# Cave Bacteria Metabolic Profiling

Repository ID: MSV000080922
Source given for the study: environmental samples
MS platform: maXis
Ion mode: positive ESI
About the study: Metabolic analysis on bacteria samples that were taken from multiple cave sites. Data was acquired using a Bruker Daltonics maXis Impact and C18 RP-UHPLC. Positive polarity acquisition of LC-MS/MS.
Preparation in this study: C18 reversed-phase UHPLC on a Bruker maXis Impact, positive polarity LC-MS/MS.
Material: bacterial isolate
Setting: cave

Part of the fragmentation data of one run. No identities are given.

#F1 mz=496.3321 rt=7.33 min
strong (>30%): 496.3304
medium (5-30%): 494.3206 494.2845 479.2751 447.2954 367.8532 292.1809 157.0333 102.0684 99.0485

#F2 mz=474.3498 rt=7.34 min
strong (>30%): 474.3492
medium (5-30%): 439.0916 416.2758 307.2286 249.1100 101.0947 100.0422 99.0815 87.0457 79.0962

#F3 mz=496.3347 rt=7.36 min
strong (>30%): 496.3326
medium (5-30%): 493.2736 479.2492 437.2316 394.1978 322.1647 301.1528 268.1194 163.0724 141.0752

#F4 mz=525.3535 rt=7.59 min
strong (>30%): 525.3539
medium (5-30%): 172.0960
weak (<5%): 505.3419 447.2943 390.2516 313.1971 297.2401 254.0977 252.8775 186.1236

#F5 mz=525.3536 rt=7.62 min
strong (>30%): 525.3519
medium (5-30%): 523.1257 445.2835 325.2333 313.0254 301.1397 172.0960
weak (<5%): 523.2822 163.1412 116.0678

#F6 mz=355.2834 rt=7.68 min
strong (>30%): 355.2832 136.1146
medium (5-30%): 220.0737 212.0708 200.1337 183.1197 182.1235 164.1049 137.0986 95.0909

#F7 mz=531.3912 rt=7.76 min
strong (>30%): 531.3924
medium (5-30%): 495.3364 420.2797 323.1191 306.1689 293.1748 184.8885 172.0980 169.0165 110.0720

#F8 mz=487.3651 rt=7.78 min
strong (>30%): 487.3654
medium (5-30%): 435.2693 430.9545 365.1527 254.1009 245.1524 186.1167 172.0956 90.9767 87.0456

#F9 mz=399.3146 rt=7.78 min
strong (>30%): 399.3118
medium (5-30%): 397.2401 315.1721
weak (<5%): 311.3042 286.1120 285.1112 255.1096 173.0094 157.0314 121.0680

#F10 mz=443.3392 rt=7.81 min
strong (>30%): 443.3392
medium (5-30%): 416.7059 227.1454 212.0914 172.0930 169.1357 165.0885 152.1553 146.9895 71.0475

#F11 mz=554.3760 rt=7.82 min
strong (>30%): 554.3778
medium (5-30%): 447.2935 308.1499
weak (<5%): 469.3441 389.2515 314.2061 254.0999 244.1328 234.1570 216.1385

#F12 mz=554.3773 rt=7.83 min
strong (>30%): 554.3760
medium (5-30%): 389.2534
weak (<5%): 447.2914 313.2021 308.1548 301.1441 262.1477 228.1439 216.1401 172.0997

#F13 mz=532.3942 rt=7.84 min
strong (>30%): 532.3969 417.2534 157.1253 117.0933 87.0467
medium (5-30%): 254.0991 184.8876 172.0989 108.0895 99.0869

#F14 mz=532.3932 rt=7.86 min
strong (>30%): 532.3920 432.8043 254.1022 195.1039 157.1212 117.0915 112.0494 108.0810 89.0603 87.0453

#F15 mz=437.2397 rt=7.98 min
strong (>30%): 437.2387
medium (5-30%): 435.3042 363.1951 262.8752 222.1577 190.1678 183.1507 178.0950 164.9249 85.0985

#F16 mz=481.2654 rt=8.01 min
strong (>30%): 481.2650
medium (5-30%): 479.2985 479.2477 475.8407 441.2505 434.2703 356.9639 184.8907 140.0702 87.0463

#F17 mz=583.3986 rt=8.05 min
strong (>30%): 583.3991
medium (5-30%): 389.2514
weak (<5%): 447.3059 349.2950 205.2600 186.1177 185.0102 153.0956 131.0876 109.1023

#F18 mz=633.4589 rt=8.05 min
strong (>30%): 633.4593
medium (5-30%): 504.2062 374.2256 335.1601 288.0005 265.9166 243.0837 209.0997 208.1350 172.1015

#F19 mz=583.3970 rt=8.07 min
strong (>30%): 583.3980
weak (<5%): 581.3427 483.1704 447.2944 327.2269 211.1005 193.0873 177.1097 158.0842 153.0907

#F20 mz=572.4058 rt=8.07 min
strong (>30%): 569.3166 563.3815 505.3376 447.2952 389.2519 313.2012 117.0913
medium (5-30%): 570.3255 233.1868 159.0003

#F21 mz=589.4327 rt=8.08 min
strong (>30%): 589.4317
medium (5-30%): 184.8921 175.0722 151.0854
weak (<5%): 385.3354 320.8754 286.0909 186.1095 185.8937 121.0307

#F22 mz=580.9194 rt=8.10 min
strong (>30%): 579.3304 447.2931 336.1806 314.2053 301.1431 211.0991 184.8903 117.0951
medium (5-30%): 301.2074 233.1765

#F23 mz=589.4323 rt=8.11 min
strong (>30%): 589.4324
medium (5-30%): 587.3221 525.2914 418.2734 335.2191 319.2530 301.1365 235.1490 184.8871 133.0936

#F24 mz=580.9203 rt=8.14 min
strong (>30%): 505.3387 448.3087 447.2919 429.2879 389.2529 313.1998 283.2672 244.1729 211.1010 202.9031

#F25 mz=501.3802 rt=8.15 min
strong (>30%): 501.3832
medium (5-30%): 327.2379
weak (<5%): 361.2829 305.1530 237.1208 182.8939 169.0708 157.0912 132.1207 45.9490

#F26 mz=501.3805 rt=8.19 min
strong (>30%): 501.3830
medium (5-30%): 275.1528 272.0981 241.0711 223.0589 211.0991 195.0660 170.0596 167.0736 149.0570

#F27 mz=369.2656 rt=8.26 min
strong (>30%): 369.2654
medium (5-30%): 300.0944 191.1496 184.8883 162.9120 143.1516 136.1102 135.1125 107.0875 95.0872

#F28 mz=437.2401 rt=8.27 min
strong (>30%): 437.2400
medium (5-30%): 428.4332 266.9619 238.0740 223.1381 221.2020 212.0828 200.0031 175.1076 125.9887

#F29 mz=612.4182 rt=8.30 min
strong (>30%): 612.4213
medium (5-30%): 505.3467 389.2555 332.2195 285.2483
weak (<5%): 447.2945 391.2629 372.2525 331.2121 137.1837

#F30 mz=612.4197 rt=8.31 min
strong (>30%): 612.4194
medium (5-30%): 447.2975
weak (<5%): 609.3679 505.3440 448.3003 390.2692 340.2379 175.1364 160.9010 90.9805

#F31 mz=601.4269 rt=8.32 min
strong (>30%): 527.3007 505.3357 447.2981 390.2666 389.2543 331.2155 323.1885 267.1266 175.1381
medium (5-30%): 163.1151

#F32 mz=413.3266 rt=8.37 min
strong (>30%): 413.3263
medium (5-30%): 411.1728 399.2568 265.0941 172.0624 165.1215 130.9693 102.0558 95.0910 95.0619

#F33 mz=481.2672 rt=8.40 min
strong (>30%): 481.2682
medium (5-30%): 478.2748 343.3143 254.1033 237.1355 236.1301 181.1245 158.0825 150.1295 120.9872

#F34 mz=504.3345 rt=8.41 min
strong (>30%): 504.3356
medium (5-30%): 501.3951 444.3154 392.2118 332.1857 236.1312 208.1389 197.0805 184.8917 181.1266

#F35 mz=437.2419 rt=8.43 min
strong (>30%): 437.2431
medium (5-30%): 435.3146 402.1546 324.1893 295.9390 230.9301 205.0954 184.8900 158.1097 105.0710

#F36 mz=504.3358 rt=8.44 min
strong (>30%): 504.3343
medium (5-30%): 502.3203 444.3129 392.2061 332.1871 254.1399 236.1302 208.1405 197.0845 181.1285

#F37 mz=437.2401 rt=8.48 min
strong (>30%): 437.2382
medium (5-30%): 435.2254 380.0158 334.8071 310.1560 211.1512 194.0097 185.8941 184.8925 156.0723

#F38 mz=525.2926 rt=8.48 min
strong (>30%): 525.2939
medium (5-30%): 523.6000 523.2751 496.7175 361.1407 314.2020 301.1449 293.2257 184.8884 156.0698

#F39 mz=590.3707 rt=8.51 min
strong (>30%): 590.3683 530.3470
medium (5-30%): 588.3529 532.3562 384.7426 281.1430 280.1572 262.1457 244.1365 216.1419

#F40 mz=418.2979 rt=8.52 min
strong (>30%): 418.2971 306.1696
medium (5-30%): 259.1981 240.0925 231.2198 217.1232 216.0978 172.0980 171.1390 145.1073

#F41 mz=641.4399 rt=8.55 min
strong (>30%): 641.4395
weak (<5%): 563.4022 506.3534 448.2934 389.2581 237.2617 184.8875 175.1338 115.0809 97.0687

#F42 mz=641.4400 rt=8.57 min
strong (>30%): 641.4421
weak (<5%): 621.4199 505.3419 448.3012 389.2557 331.2078 284.8151 175.1328 117.0893 115.0746

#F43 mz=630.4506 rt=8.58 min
strong (>30%): 563.3812 505.3373 448.3038 447.2957 390.2572 389.2549 371.2473 255.1601 175.1373 117.0942

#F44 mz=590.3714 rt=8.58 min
strong (>30%): 590.3712 280.1562
medium (5-30%): 588.3574 530.3445 474.2858 470.3247 418.2233 262.1474 242.8493 234.1531

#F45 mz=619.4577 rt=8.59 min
strong (>30%): 617.4702 540.0114 393.9961 331.9586 279.1732 270.1608 245.1681 175.1329 142.0952 115.0768

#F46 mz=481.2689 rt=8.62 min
strong (>30%): 481.2668
medium (5-30%): 430.3070 402.4011 263.8916 242.8516 227.2022 218.1261 190.1421 184.8950 158.0994

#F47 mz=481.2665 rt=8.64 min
strong (>30%): 481.2677
medium (5-30%): 479.3073 435.2712 433.2725 367.2852 236.1277 172.1007 163.9232 129.0812 85.0711

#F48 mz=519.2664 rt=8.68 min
strong (>30%): 519.2666
medium (5-30%): 517.3643 516.3339 405.2426 363.1753 307.1157
weak (<5%): 456.3112 364.1807 266.1427 251.0508

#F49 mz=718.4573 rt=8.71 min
strong (>30%): 718.4572
medium (5-30%): 716.4401 715.4625 659.4391 658.4370 546.3082 519.2635 486.2902
weak (<5%): 660.4369 334.1667

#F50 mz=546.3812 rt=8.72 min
strong (>30%): 546.3820
medium (5-30%): 544.3723 481.2670 434.2539 432.2368 347.3007 323.1319 320.1178 304.1331 258.1517

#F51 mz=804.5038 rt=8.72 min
strong (>30%): 804.4935
medium (5-30%): 745.4807 744.4763 634.4144 461.2762 428.2819 394.2789 261.1599 253.1923 247.1530

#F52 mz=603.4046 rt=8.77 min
strong (>30%): 603.4059
medium (5-30%): 543.3827 522.4069 430.2303 410.2836 409.2771 387.2610 325.2164 223.1466 172.0966

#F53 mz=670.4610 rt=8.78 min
strong (>30%): 670.4637
medium (5-30%): 361.2161
weak (<5%): 530.3541 389.2545 388.2511 343.2087 315.2146 299.2209 176.1379 175.1342

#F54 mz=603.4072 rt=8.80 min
strong (>30%): 603.4097 544.3913 543.3875 521.4036 409.2708
medium (5-30%): 387.2711 333.1492 325.2133 321.2837 311.2969

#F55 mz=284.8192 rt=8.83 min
strong (>30%): 228.9011 220.8738 211.1529 210.8846 185.1333 182.1025 128.0723 115.9672 109.1052 88.0808

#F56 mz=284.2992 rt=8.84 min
strong (>30%): 284.2978
medium (5-30%): 210.8858 210.1340 186.1865 182.0992 175.1608 135.0991 134.1019 107.0873 100.9656

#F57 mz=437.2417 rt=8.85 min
strong (>30%): 437.2414
medium (5-30%): 302.2099 301.1534 209.0663 197.0907 186.1198 185.9099 184.8897 172.1060 166.0995

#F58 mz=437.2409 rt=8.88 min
strong (>30%): 437.2401
medium (5-30%): 435.2790 389.3023 375.3235 301.2143 184.8973 131.1696 121.1030 118.0058 111.1257

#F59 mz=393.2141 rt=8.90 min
strong (>30%): 393.2129
medium (5-30%): 391.2841 391.1860 208.2209 165.0957 137.8547 130.0925 117.0703 116.9824 80.9492

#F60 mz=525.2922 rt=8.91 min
strong (>30%): 525.2934
medium (5-30%): 522.5989 481.2471 468.3681 264.2949 264.1240 262.1084 184.8911 172.1004 162.9090

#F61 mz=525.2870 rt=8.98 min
strong (>30%): 525.2886
medium (5-30%): 523.5914 522.5952 419.3050 301.1377 254.1026 199.0679 190.8980 184.8866 177.0875

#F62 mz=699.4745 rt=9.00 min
strong (>30%): 699.4724
medium (5-30%): 172.0947
weak (<5%): 697.9549 447.2892 420.3193 310.1693 244.1542 164.0076 162.9116 117.0928

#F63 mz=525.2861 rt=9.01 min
strong (>30%): 525.2874
medium (5-30%): 522.5975 346.7908 284.8196 249.1115 190.9079 184.8902 147.0453 129.1044 124.0769

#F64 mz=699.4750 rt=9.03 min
strong (>30%): 699.4749
weak (<5%): 692.0673 621.4213 509.3158 506.3459 447.2904 389.2509 284.8119 149.0676 117.0912

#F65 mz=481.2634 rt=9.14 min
strong (>30%): 481.2614
medium (5-30%): 413.2557 280.1685 265.9177 258.1534 255.1314 240.0848 181.1224 146.9976 134.0572

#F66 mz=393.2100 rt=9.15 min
strong (>30%): 393.2086
medium (5-30%): 327.2386 267.1671 211.1462 184.8920 172.0950 171.1174 163.1438 163.0779 96.0462

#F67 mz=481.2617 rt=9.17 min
strong (>30%): 481.2620
medium (5-30%): 254.1097 239.0999 184.8868 172.1001 148.0598 139.1002 50.9941
weak (<5%): 343.2128 264.7096

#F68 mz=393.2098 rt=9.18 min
strong (>30%): 393.2106
medium (5-30%): 391.3997 391.1903 351.3080 345.2465 287.1517 182.1562 172.0910 120.9858 90.9776

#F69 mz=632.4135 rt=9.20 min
strong (>30%): 632.4118
medium (5-30%): 630.4045 573.3954 465.3105 308.1420 293.1723 284.8118 266.1390 262.1438 216.1361

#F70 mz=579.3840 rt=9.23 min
strong (>30%): 579.3839
medium (5-30%): 577.5268 577.3687 505.2998 467.2652 465.2410 449.2654 352.8115 347.2368 172.1004

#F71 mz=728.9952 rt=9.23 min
strong (>30%): 728.9975
medium (5-30%): 617.3118 604.7576 581.7272 391.3214 390.2487 389.2742 338.2027 311.1414 215.1466

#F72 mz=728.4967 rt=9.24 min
strong (>30%): 728.4946
medium (5-30%): 621.4136 505.3275 447.2935
weak (<5%): 647.7757 563.3505 390.2524 389.2597 249.1696 158.0853

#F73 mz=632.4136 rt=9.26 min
strong (>30%): 632.4138 293.1725 266.1385 205.1220
medium (5-30%): 572.3866 570.3737 308.1455 248.1285 185.8883 124.0501

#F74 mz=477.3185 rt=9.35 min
strong (>30%): 477.3209 365.1926 307.1136 153.0553
medium (5-30%): 475.3724 475.2905 431.3574 420.2435 363.1680 280.1685

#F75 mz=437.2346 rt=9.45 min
strong (>30%): 437.2325
medium (5-30%): 435.2220 364.6696 279.1935 172.1011 165.1655 149.0261 97.1027 96.9245
weak (<5%): 183.0907

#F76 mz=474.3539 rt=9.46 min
strong (>30%): 474.3539 362.2296
medium (5-30%): 471.3374 363.1682 317.2433 307.1040 251.0472 250.0993 165.0855 133.0897

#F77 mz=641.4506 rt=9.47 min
strong (>30%): 641.4418 477.3179
medium (5-30%): 529.3129 478.3199 361.2136 317.1838 284.8186 278.1337 205.1676 171.0676

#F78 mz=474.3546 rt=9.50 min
strong (>30%): 474.3562 362.2304 251.0522
medium (5-30%): 363.1684 361.1918 360.2187 332.1794 307.1113 172.1003 140.0772

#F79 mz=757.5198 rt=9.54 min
strong (>30%): 757.5175
medium (5-30%): 755.4502 679.4711 399.2452 299.8158 226.1196 177.1158 158.0804 117.0943 110.0648

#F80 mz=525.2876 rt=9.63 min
strong (>30%): 525.2881
medium (5-30%): 523.2701 522.5957 481.3849 298.8079 268.1749 185.1328 157.0597 146.9145 114.1073

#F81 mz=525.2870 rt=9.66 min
strong (>30%): 525.2894
medium (5-30%): 523.3153 523.2760 522.6029 459.8073 254.0907 223.1640 190.9052 138.0613 109.0971

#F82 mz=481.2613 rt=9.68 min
strong (>30%): 481.2608
medium (5-30%): 479.3723 254.1032 172.0969 109.1054
weak (<5%): 479.3051 343.3359 193.1931 140.0725 79.0585

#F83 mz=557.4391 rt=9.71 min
strong (>30%): 557.4382
medium (5-30%): 500.3756 449.3991 448.2639 392.2929 389.3378 254.1436 219.1054 177.0876 158.9662

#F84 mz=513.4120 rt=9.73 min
strong (>30%): 513.4126
weak (<5%): 511.4311 413.2996 351.0807 335.1349 249.0805 247.1738 172.0936 150.1350 132.0964

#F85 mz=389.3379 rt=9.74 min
strong (>30%): 149.0236
medium (5-30%): 389.3391 387.2844 167.0375 150.0251 124.1237 122.0962 107.0883 89.0596 84.9455

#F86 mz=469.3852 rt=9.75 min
strong (>30%): 469.3855
weak (<5%): 467.3185 404.3862 361.3788 331.3572 305.2885 226.1640 162.9100 97.0656 89.0576

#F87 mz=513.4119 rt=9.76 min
strong (>30%): 513.4116
medium (5-30%): 511.4043 493.3599 426.8107 279.1539 238.1140 226.9066 223.0984 135.1154 95.0860

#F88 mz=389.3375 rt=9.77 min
strong (>30%): 149.0235
medium (5-30%): 258.0826 172.0973 150.0291 148.9951 135.1154 135.0854 121.0343 106.1277 105.0695

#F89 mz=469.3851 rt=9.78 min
strong (>30%): 469.3860
medium (5-30%): 466.5312 172.0973
weak (<5%): 453.4062 377.3618 348.2181 301.2071 149.0456 147.1177 97.1204

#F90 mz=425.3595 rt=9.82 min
strong (>30%): 425.3601
medium (5-30%): 354.2048 330.0956 188.0924 173.0100 163.1485 147.0792 135.1177 124.1258 122.0704

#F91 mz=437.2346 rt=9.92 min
strong (>30%): 437.2358
medium (5-30%): 435.2200 419.3816 394.7682 310.3868 186.1085 172.0998 167.1521 121.0992 109.0960

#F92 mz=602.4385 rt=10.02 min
strong (>30%): 602.4368
medium (5-30%): 600.4190 532.4058 490.3123 437.2431 378.1899 376.1702 207.0560 197.1324 161.1212

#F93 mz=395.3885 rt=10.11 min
strong (>30%): 393.2103 322.2541 134.0979
medium (5-30%): 393.8477 324.2593 323.2560 173.1540 123.1182 83.0835 81.0702

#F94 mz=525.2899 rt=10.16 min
strong (>30%): 525.2873
medium (5-30%): 523.2643 411.4586 190.9007 184.8894 171.1431 133.1035 132.1535 121.0972 83.0490

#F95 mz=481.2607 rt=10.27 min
strong (>30%): 481.2630
medium (5-30%): 439.2963 310.0233 307.1843 291.0924 254.0959 238.0956 150.0959 146.9130 102.0917

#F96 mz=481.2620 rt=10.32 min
strong (>30%): 481.2631
medium (5-30%): 479.2437 469.9437 434.2158 254.1032 227.0708 219.0964 184.8893 148.0040 145.0708

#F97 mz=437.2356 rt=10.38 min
strong (>30%): 437.2357
medium (5-30%): 287.9070 267.1090 212.0574 172.0932 150.0402 145.1070 109.0994 101.0665 99.0460

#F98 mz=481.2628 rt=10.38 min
strong (>30%): 481.2581
medium (5-30%): 479.4054 479.2431 435.2278 352.9796 303.2988 278.7396 159.0992 110.1065 93.0676

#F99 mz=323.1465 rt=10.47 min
strong (>30%): 323.1451 251.1270
medium (5-30%): 233.9336 215.9881 194.1077 151.0865 141.0152 101.0601 100.0495 98.9590

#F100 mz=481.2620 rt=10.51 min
strong (>30%): 481.2628
medium (5-30%): 479.2573 479.2287 437.3909 315.1936 216.1906 185.0545 173.0958 123.1182 113.0989
